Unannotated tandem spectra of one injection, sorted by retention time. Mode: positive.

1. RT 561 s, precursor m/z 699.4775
# m/z|Intensity
184.8871|710
211.0977|532
226.9519|634
311.2967|672
699.4767|10000

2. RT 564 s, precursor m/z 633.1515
# m/z|Intensity
128.9545|255
283.0515|280
283.2652|300
294.8689|323
299.0585|263
355.0839|224
633.1513|10000

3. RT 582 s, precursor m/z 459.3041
# m/z|Intensity
128.9516|445
184.8894|2087
235.0530|6978
236.0595|1188
291.1142|8535
292.1210|1357
347.1789|10000
348.1794|3169
403.2374|463
404.2408|385
456.4418|450

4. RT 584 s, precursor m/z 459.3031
# m/z|Intensity
90.9755|447
95.0495|317
147.1159|705
159.0209|354
184.8883|1074
235.0520|6929
236.0530|927
255.0660|366
291.1161|10000
292.1176|2404
347.1776|8887
348.1870|1968
349.1806|435
403.2403|782
457.3452|281

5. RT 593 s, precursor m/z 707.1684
# m/z|Intensity
200.9514|256
707.1682|10000

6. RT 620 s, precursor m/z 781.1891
# m/z|Intensity
184.0755|445
216.9228|692
226.9549|318
284.8194|405
779.5276|409
781.1900|10000

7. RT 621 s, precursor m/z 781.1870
# m/z|Intensity
80.9475|507
90.9778|419
184.0728|879
184.8881|590
216.9231|677
226.9497|786
357.0695|590
781.1865|10000

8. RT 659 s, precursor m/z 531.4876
# m/z|Intensity
90.9766|1907
158.9636|2761
200.9531|672
226.9525|1116
473.3998|420
529.3719|425
529.4133|400
531.4870|10000

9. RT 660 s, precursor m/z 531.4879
# m/z|Intensity
90.9770|640
158.9642|1582
191.0294|199
200.9549|228
226.9497|247
475.3046|181
529.3795|253
529.4127|265
529.4599|302
531.4875|10000

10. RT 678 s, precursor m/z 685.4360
# m/z|Intensity
90.9762|372
158.9633|1655
193.0852|485
216.9223|2820
218.9196|705
226.9498|2371
243.9435|426
286.9868|387
683.4482|690
685.4370|10000

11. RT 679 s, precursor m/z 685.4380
# m/z|Intensity
90.9761|724
158.9673|1181
200.9495|847
216.9221|1571
218.9253|656
226.9515|2935
243.9406|453
295.1508|334
353.9142|322
683.5258|512
683.6370|436
685.4370|10000

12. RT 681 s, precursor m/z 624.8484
# m/z|Intensity
158.9628|395
216.9229|417
218.9216|225
226.9506|421
393.9738|207
455.9919|202
475.9935|302
477.9901|472
540.0092|1012
558.0211|379
622.0307|10000
623.0327|1516

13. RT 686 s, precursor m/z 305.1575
# m/z|Intensity
91.0542|701
212.2395|499
238.9225|518
305.1572|10000

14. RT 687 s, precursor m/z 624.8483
# m/z|Intensity
158.9640|363
200.9535|285
216.9228|601
226.9508|792
393.9717|317
477.9896|492
540.0056|1195
558.0210|345
622.0302|10000
623.0330|1626

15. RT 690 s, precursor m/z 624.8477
# m/z|Intensity
90.9752|281
158.9647|687
200.9512|300
216.9227|567
218.9218|206
226.9512|1044
393.9718|538
455.9955|224
475.9958|227
477.9910|312
540.0086|1167
558.0179|502
622.0311|10000
623.0323|1945

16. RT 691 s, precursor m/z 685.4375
# m/z|Intensity
226.9530|65
685.4367|10000

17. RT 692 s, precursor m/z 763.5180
# m/z|Intensity
90.9757|1389
101.0711|10000
103.0740|635
158.9634|2373
197.0771|546
200.9523|1193
216.9209|3599
218.9174|1013
226.9522|7139
294.9379|456
352.8990|1547
420.8888|973

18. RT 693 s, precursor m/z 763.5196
# m/z|Intensity
80.9506|405
90.9762|600
101.0715|10000
102.0763|516
158.9635|1494
216.9235|2512
218.9185|471
226.9517|5864
342.8761|342
352.8993|560
354.8927|538
362.9271|449
420.8856|1089

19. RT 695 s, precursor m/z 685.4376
# m/z|Intensity
685.4380|10000

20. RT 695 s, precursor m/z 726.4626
# m/z|Intensity
685.4375|10000
686.4404|4907
687.4446|1129

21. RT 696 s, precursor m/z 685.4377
# m/z|Intensity
685.4371|10000

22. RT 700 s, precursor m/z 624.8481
# m/z|Intensity
90.9778|256
158.9641|463
200.9534|288
216.9223|586
226.9519|1003
393.9730|252
455.9881|236
477.9904|343
540.0087|992
558.0197|409
622.0294|10000
623.0336|1742

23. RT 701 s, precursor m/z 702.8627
# m/z|Intensity
90.9775|499
123.0414|324
158.9651|3450
200.9524|458
209.0766|397
216.9246|560
226.9515|10000
227.9526|298
228.9590|298
294.9434|284
362.9297|1696
366.9654|349
430.9171|477
699.5989|513
700.6397|335

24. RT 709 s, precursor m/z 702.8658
# m/z|Intensity
90.9767|743
158.9645|2451
226.9519|10000
294.9381|727
362.9272|1586
430.9153|575
433.0205|291
699.6205|262
700.3680|297

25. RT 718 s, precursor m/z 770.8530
# m/z|Intensity
90.9773|751
123.0399|283
158.9648|1583
200.9499|509
216.9221|289
226.9525|10000
227.9577|509
292.9651|349
294.9381|851
362.9269|2412
430.9195|845
767.7146|239

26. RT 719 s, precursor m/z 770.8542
# m/z|Intensity
90.9771|612
158.9641|2261
175.0354|249
216.9250|397
226.9507|10000
227.9570|817
294.9403|706
336.9281|300
362.9255|2166
430.9162|936
566.8978|246

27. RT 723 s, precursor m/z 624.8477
# m/z|Intensity
80.9482|287
90.9758|215
158.9641|449
200.9526|388
216.9223|768
218.9197|209
226.9519|1270
393.9745|334
455.9909|267
475.9911|310
477.9887|410
540.0093|1035
541.0053|210
558.0210|433
621.4193|264
622.0295|10000
623.0341|1737

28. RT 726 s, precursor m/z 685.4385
# m/z|Intensity
107.9681|208
156.9877|120
158.9639|367
200.9511|178
216.9235|293
226.9504|930
243.9440|237
683.4507|175
683.5718|131
683.6343|183
685.4384|10000

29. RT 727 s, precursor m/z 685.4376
# m/z|Intensity
90.9778|217
158.9642|576
175.0367|124
179.1023|170
200.9522|157
216.9200|162
217.0442|140
218.9232|211
226.9506|747
243.9410|260
255.0581|122
362.9305|193
683.4443|175
683.6255|262
685.4374|10000

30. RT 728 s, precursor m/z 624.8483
# m/z|Intensity
90.9759|216
158.9646|553
216.9223|355
226.9518|1208
393.9799|276
413.9814|307
415.9725|205
455.9897|213
475.9918|314
477.9838|333
540.0093|1283
541.0085|204
558.0195|238
622.0297|10000
623.0332|1624

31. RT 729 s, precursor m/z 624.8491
# m/z|Intensity
90.9766|306
158.9646|550
200.9535|337
216.9227|756
226.9520|1447
393.9674|238
455.9941|203
475.9989|320
477.9940|397
540.0068|1108
558.0176|262
622.0295|10000
623.0356|1639

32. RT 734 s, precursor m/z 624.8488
# m/z|Intensity
90.9738|203
158.9629|645
200.9506|297
216.9224|649
218.9242|206
226.9523|1383
393.9712|282
415.9702|211
455.9892|246
475.9980|234
477.9938|332
540.0055|1353
558.0156|417
622.0297|10000
623.0333|1592

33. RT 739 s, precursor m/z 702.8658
# m/z|Intensity
90.9769|718
158.9635|2310
200.9516|226
226.9518|10000
294.9404|586
362.9265|1165
430.9112|873

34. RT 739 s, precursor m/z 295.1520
# m/z|Intensity
90.9771|10000
158.9634|3296
179.0678|1517
195.1016|506
226.9538|608
235.0937|746
237.1104|2125

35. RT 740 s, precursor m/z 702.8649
# m/z|Intensity
90.9761|315
158.9636|2927
226.9510|10000
227.9502|226
294.9396|428
362.9283|1362
430.9173|683

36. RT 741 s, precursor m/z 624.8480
# m/z|Intensity
90.9771|413
158.9628|534
200.9531|380
216.9227|603
226.9510|803
477.9958|222
540.0086|1083
558.0189|327
622.0297|10000
623.0300|1302

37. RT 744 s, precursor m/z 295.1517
# m/z|Intensity
90.9762|10000
158.9633|4595
179.0667|2122
195.0981|515
226.9523|1494
235.1006|595
237.1080|1573
295.1493|753

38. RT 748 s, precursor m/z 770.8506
# m/z|Intensity
90.9758|378
158.9639|2031
226.9514|10000
227.9531|371
294.9402|646
298.9779|216
362.9276|2710
430.9120|1334
498.8906|229

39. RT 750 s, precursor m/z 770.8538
# m/z|Intensity
90.9766|233
158.9649|1671
200.9507|220
216.9257|236
226.9519|10000
227.9542|585
231.0634|225
294.9397|513
362.9259|2249
421.2325|228
430.9149|1301

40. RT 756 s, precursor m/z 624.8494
# m/z|Intensity
158.9644|611
216.9222|461
218.9181|321
226.9518|635
393.9710|316
413.9815|252
475.9917|271
477.9884|439
540.0074|1146
541.0062|201
558.0139|304
622.0303|10000
623.0349|1801

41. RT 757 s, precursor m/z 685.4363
# m/z|Intensity
90.9759|201
158.9628|773
181.0829|191
216.9205|351
226.9523|1100
243.9418|337
343.2150|213
683.4316|312
685.4377|10000

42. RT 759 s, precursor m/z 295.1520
# m/z|Intensity
90.9769|10000
92.9814|484
158.9640|3464
161.0203|484
179.0662|2783
226.9524|803
235.0944|1165
237.1092|2183
293.1416|815
295.1493|527

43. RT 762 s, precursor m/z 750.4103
# m/z|Intensity
90.9747|404
123.0443|364
158.9639|1172
200.9532|342
226.9528|2852
237.1084|555
243.9409|471
270.9749|462
709.3802|10000
710.3846|3640
711.3845|5205
712.3830|1882
713.3917|346

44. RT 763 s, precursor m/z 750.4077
# m/z|Intensity
90.9764|782
158.9643|1530
226.9515|3726
243.9444|765
310.9302|492
362.9300|685
709.3851|10000
710.3896|5029
711.3803|6255
712.3855|2245
747.5389|601
750.4092|674

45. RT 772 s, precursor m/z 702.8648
# m/z|Intensity
90.9765|832
158.9646|1884
226.9513|10000
294.9409|554
362.9262|1595
430.9140|276

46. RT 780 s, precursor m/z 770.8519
# m/z|Intensity
90.9769|957
158.9637|2211
175.0356|408
193.0849|362
200.9527|490
205.0461|284
226.9519|10000
227.9578|430
237.1082|315
294.9385|792
362.9272|2881
363.9304|253
430.9157|1736

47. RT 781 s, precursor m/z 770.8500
# m/z|Intensity
90.9764|444
158.9642|1494
200.9547|327
216.9236|364
226.9514|10000
228.9591|240
294.9387|530
362.9263|1439
430.9139|1155

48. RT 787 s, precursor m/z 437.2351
# m/z|Intensity
184.8887|1527
191.0686|307
209.0836|359
371.1620|804
377.1937|343
435.2188|982
437.2352|10000

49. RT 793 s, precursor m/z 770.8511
# m/z|Intensity
90.9771|423
158.9638|2108
200.9513|503
216.9248|381
226.9517|10000
280.8935|704
294.9390|284
296.8636|269
306.8942|281
352.8987|233
362.9274|1576
430.9107|1008
432.8421|275
442.8697|334

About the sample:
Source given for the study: food metagenome
Instrument: maXis
Preparation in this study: Food powders extracted with ethanol or methanol (10x dilution); C18 reversed-phase UHPLC, Bruker maXis Impact QTOF, positive mode LC-MS/MS.
Material: corn-soy blend plus
Method: C18 RP-UHPLC maXis positive
Extract: methanol
Data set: Peanut powders and RUSF
Keywords: food
MassIVE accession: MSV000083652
